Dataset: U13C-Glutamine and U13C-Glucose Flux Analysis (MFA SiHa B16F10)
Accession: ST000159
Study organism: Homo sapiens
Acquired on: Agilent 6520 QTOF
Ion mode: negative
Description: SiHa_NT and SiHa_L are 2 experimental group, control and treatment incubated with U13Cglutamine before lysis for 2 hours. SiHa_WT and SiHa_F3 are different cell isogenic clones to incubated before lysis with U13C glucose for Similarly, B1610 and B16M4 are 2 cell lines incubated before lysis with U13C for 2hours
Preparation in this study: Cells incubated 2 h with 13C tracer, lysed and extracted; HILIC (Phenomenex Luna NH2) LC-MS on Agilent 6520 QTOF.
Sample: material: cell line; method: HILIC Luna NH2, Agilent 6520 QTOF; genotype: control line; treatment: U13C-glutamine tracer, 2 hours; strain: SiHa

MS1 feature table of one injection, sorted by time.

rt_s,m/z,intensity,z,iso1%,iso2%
683,406.158,1.3e3,-,-,-
683,380.930,1.3e3,-,-,-
683,386.937,1.2e3,-,-,-
683,286.908,1.1e3,-,-,-
684,310.930,1.5e3,-,-,-
684,180.954,1.1e3,-,-,-
684,179.056,1.0e3,-,-,-
685,314.924,1.0e3,-,-,-
686,238.958,1.1e3,-,-,-
687,334.130,1.7e3,-,-,-
687,330.992,1.0e3,-,-,-
688,464.905,1.3e3,-,-,-
689,259.110,1.7e3,-,-,-
689,217.031,1.2e3,-,-,-
689,208.069,1.1e3,-,-,-
690,258.985,3.3e3,-,-,-
690,265.146,1.8e3,-,-,-
690,227.201,1.3e3,-,-,-
690,143.107,1.3e3,-,-,-
690,710.877,1.0e3,-,-,-
691,462.920,1.6e3,-,-,-
691,211.076,1.4e3,-,-,-
691,486.880,1.0e3,-,-,-
692,442.134,1.6e3,-,-,-
692,120.035,1.6e3,-,-,-
692,500.910,1.0e3,-,-,-
693,466.954,1.1e3,-,-,-
694,259.112,1.6e3,-,-,-
694,546.889,1.1e3,-,-,-
695,215.033,2.6e3,-,-,-
695,330.994,1.3e3,-,-,-
696,604.927,1.4e3,-,-,-
696,446.957,1.1e3,-,-,-
697,257.048,2.2e3,-,-,-
697,443.130,2.1e3,-,-,-
697,247.987,1.2e3,-,-,-
697,500.906,1.1e3,-,-,-
697,402.993,1.1e3,-,-,-
698,766.800,1.0e3,-,-,-
699,362.971,3.5e3,-,-,-
699,127.001,3.3e3,-,-,-
699,224.021,1.6e3,-,-,-
699,710.892,1.3e3,-,-,-
699,622.870,1.2e3,-,-,-
700,306.026,2.7e3,-,-,-
700,143.021,2.3e3,-,-,-
700,320.972,1.1e3,-,-,-
701,232.923,2.2e3,-,-,-
701,235.181,1.8e3,-,-,-
701,336.906,1.5e3,-,-,-
701,528.954,1.2e3,-,-,-
701,652.856,1.0e3,-,-,-
701,232.958,1.0e3,-,-,-
702,422.992,3.1e3,-,-,-
702,388.028,2.9e3,1,29,-
702,118.969,1.1e3,-,-,-
703,465.173,1.4e3,-,-,-
703,339.044,1.3e3,-,-,-
703,396.962,1.2e3,-,-,-
703,494.996,1.0e3,-,-,-
704,444.971,2.2e3,-,-,-
704,462.924,1.6e3,-,-,-
704,792.894,1.2e3,-,-,-
704,548.952,1.1e3,-,-,-
705,504.994,2.6e3,-,-,-
705,633.030,2.2e3,1,21,-
705,526.975,1.4e3,-,-,-
706,225.098,2.8e3,-,-,-
706,544.913,1.6e3,1,38,-
706,710.883,1.4e3,-,-,-
706,599.234,1.2e3,-,-,-
706,402.994,1.1e3,-,-,-
706,310.935,1.1e3,-,-,-
707,626.906,1.3e3,-,-,-
707,734.863,1.2e3,-,-,-
708,738.990,1.3e3,-,-,-
708,686.911,1.0e3,-,-,-
709,696.981,1.2e3,-,-,-
710,586.995,1.5e3,-,-,-
710,412.996,1.1e3,-,-,-
711,656.993,2.4e3,1,26,-
711,428.021,1.5e3,-,-,-
711,466.952,1.3e3,-,-,-
711,546.894,1.3e3,-,-,-
713,614.982,2.5e3,1,30,-
713,411.989,2.4e3,-,-,-
713,650.876,1.2e3,-,-,-
714,99.006,2.1e3,-,-,-
714,680.950,1.5e3,-,-,-
715,346.018,2.0e3,-,-,-
715,628.884,1.6e3,1,39,-
715,60.018,1.4e3,-,-,-
715,626.905,1.3e3,-,-,-
715,550.941,1.3e3,-,-,-
715,568.883,1.1e3,-,-,-
716,522.936,2.9e3,-,-,-
716,336.959,1.6e3,-,-,-
716,330.993,1.3e3,-,-,-
716,696.972,1.2e3,-,-,-
717,598.950,2.0e3,-,-,-
